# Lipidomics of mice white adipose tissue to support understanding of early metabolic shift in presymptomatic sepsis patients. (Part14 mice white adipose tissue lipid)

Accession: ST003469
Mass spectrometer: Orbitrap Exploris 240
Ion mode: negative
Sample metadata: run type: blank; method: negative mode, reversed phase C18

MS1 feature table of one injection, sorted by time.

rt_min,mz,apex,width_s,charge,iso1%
8.71,214.783,2.3e4,14,-,-
8.72,810.035,3.1e4,53,-,-
8.72,651.104,3.0e4,11,-,-
8.72,236.759,3.0e4,7,-,-
8.72,589.833,2.8e4,38,-,-
8.73,448.099,3.2e4,6,-,-
8.74,806.196,2.3e4,26,-,-
8.75,203.060,2.9e4,60,-,-
8.75,254.924,2.5e4,7,-,-
8.75,212.929,2.4e4,38,-,-
8.77,563.832,2.6e4,27,-,-
8.77,227.492,2.5e4,30,-,-
8.78,379.156,2.8e4,35,-,-
8.78,280.825,2.5e4,34,-,-
8.79,603.809,2.3e4,8,-,-
8.81,436.816,3.5e4,19,-,-
8.81,560.886,2.6e4,13,-,-
8.82,436.877,2.9e4,22,-,-
8.82,314.736,2.8e4,30,-,-
8.82,569.846,2.8e4,46,-,-
8.82,236.929,2.6e4,16,-,-
8.83,598.007,2.9e4,64,-,-
8.83,514.833,2.7e4,6,-,-
8.83,447.972,2.5e4,23,-,-
8.84,293.884,2.8e4,32,-,-
8.84,479.800,2.4e4,50,-,-
8.84,784.767,2.3e4,7,-,-
8.85,385.892,2.5e4,9,-,-
8.85,400.783,2.3e4,44,-,-
8.86,305.900,2.5e4,19,-,-
8.89,573.789,2.9e4,15,-,-
8.89,247.983,2.4e4,6,-,-
8.90,661.997,3.3e4,12,-,-
8.90,808.037,3.2e4,19,-,-
8.90,748.744,2.6e4,20,-,-
8.90,405.863,2.5e4,13,-,-
8.92,634.822,3.1e4,46,-,-
8.92,448.099,2.3e4,9,-,-
8.93,262.857,2.6e4,13,-,-
8.94,597.010,2.4e4,23,-,-
